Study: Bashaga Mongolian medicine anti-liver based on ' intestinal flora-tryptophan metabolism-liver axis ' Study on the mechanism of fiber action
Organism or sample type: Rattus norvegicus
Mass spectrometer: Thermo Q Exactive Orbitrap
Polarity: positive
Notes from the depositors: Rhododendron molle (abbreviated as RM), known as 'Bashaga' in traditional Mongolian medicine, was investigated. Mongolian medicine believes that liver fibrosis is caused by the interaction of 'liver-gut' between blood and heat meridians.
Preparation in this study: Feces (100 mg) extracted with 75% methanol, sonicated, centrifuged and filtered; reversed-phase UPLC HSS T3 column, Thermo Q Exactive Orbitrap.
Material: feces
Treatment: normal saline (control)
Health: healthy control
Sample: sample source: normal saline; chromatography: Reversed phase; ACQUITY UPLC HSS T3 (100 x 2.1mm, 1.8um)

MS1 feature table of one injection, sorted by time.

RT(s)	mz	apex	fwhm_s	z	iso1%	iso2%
4	149.9406	9.7e5	21	-	-	-
4	131.9301	9.6e5	54	-	-	-
4	160.9698	7.8e5	13	-	-	-
4	154.9672	7.2e5	19	-	-	-
4	241.8841	6.3e5	11	-	-	-
4	151.9377	3.2e5	56	-	-	-
6	176.9596	1.2e6	21	-	-	-
6	199.9756	7.3e5	56	-	-	-
6	198.9782	1.4e5	15	-	-	-
28	125.9866	5.6e5	9	-	-	-
30	146.9616	1.0e6	35	-	-	-
30	143.9593	9.0e5	24	-	-	-
47	155.9749	1.0e6	60	-	-	-
47	143.9593	9.3e5	13	-	-	-
47	111.9689	9.1e5	28	-	-	-
47	178.9910	5.4e5	64	-	-	-
54	141.9531	2.0e5	13	-	-	-
58	221.9309	1.8e6	12	-	-	-
58	244.9471	1.6e6	10	-	-	-
58	145.0096	1.5e6	8	-	-	-
58	249.9258	8.0e5	12	-	-	-
58	272.9423	3.9e5	15	-	-	-
58	271.9166	3.7e5	10	-	-	-
58	227.9444	3.5e5	10	-	-	-
58	133.0168	3.1e5	15	-	-	-
60	141.0511	2.3e6	10	1	9	-
60	124.0415	2.1e6	10	-	-	-
60	128.0149	2.0e6	10	-	-	-
60	248.9006	1.5e6	12	-	-	-
60	245.9948	1.5e6	8	-	-	-
60	235.9739	1.4e6	12	-	-	-
60	260.0104	1.3e6	12	-	-	-
60	129.0165	1.2e6	8	-	-	-
60	174.0250	1.1e6	10	-	-	-
60	214.0049	1.1e6	8	-	-	-
60	120.9812	1.0e6	12	-	-	-
60	167.0130	9.3e5	10	-	-	-
60	171.0437	9.2e5	8	-	-	-
60	318.9085	7.8e5	12	1	24	-
60	230.8901	7.0e5	10	-	-	-
60	272.9029	5.9e5	10	-	-	-
60	385.8756	5.9e5	8	-	-	-
60	246.9788	5.4e5	12	-	-	-
60	129.9793	5.3e5	12	-	-	-
60	259.9648	5.2e5	8	-	-	-
60	156.0507	5.0e5	10	-	-	-
60	108.9614	4.9e5	8	-	-	-
60	425.9528	4.9e5	6	-	-	-
60	251.9514	4.5e5	12	-	-	-
60	260.9248	1.6e5	8	-	-	-
62	123.0142	2.3e6	12	1	13	19
62	147.0252	2.2e6	10	-	-	-
62	304.9691	2.1e6	8	-	-	-
62	156.0143	2.0e6	10	-	-	-
62	142.0351	2.0e6	10	-	-	-
62	416.9166	2.0e6	8	-	-	-
62	398.9059	1.9e6	8	-	-	-
62	302.9362	1.8e6	8	-	-	-
62	372.9440	1.8e6	8	-	-	-
62	270.9453	1.7e6	8	-	-	-
62	114.9880	1.6e6	10	-	-	-
62	240.9531	1.6e6	8	-	-	-
62	330.9311	1.6e6	8	-	-	-
62	258.9636	1.4e6	10	-	-	-
62	403.9372	1.4e6	8	-	-	-
62	348.9418	1.4e6	8	-	-	-
62	110.0051	1.3e6	8	-	-	-
62	470.9120	1.3e6	8	-	-	-
62	468.9144	1.3e6	8	-	-	-
62	192.9866	1.2e6	8	-	-	-
62	284.9257	1.2e6	8	-	-	-
62	382.9287	1.2e6	8	-	-	-
62	269.9488	1.1e6	8	-	-	-
62	232.9284	1.1e6	8	-	-	-
62	191.9896	1.1e6	8	-	-	-
62	469.9149	1.1e6	8	-	-	-
62	151.0090	1.1e6	12	-	-	-
62	440.9192	1.0e6	8	-	-	-
62	110.0127	1.0e6	8	-	-	-
62	214.9178	9.8e5	8	-	-	-
62	332.9640	9.6e5	8	-	-	-
62	162.9940	8.9e5	8	-	-	-
62	305.9699	8.5e5	8	-	-	-
62	306.9667	8.4e5	8	-	-	-
62	262.0068	8.1e5	8	-	-	-
62	418.9145	7.9e5	8	-	-	-
62	204.9684	7.6e5	10	-	-	-
62	149.9530	7.6e5	8	-	-	-
62	304.9336	7.5e5	8	-	-	-
62	423.9553	7.4e5	8	-	-	-
62	312.9204	7.3e5	8	-	-	-
62	554.8994	6.4e5	8	-	-	-
62	111.0061	6.2e5	8	-	-	-
62	384.9263	6.1e5	8	-	-	-
62	442.8786	6.0e5	8	-	-	-
62	260.9610	5.7e5	15	-	-	-
62	158.0121	5.7e5	8	-	-	-
62	220.9437	5.7e5	8	-	-	-
62	314.9533	5.6e5	8	-	-	-
62	151.9499	5.1e5	8	-	-	-
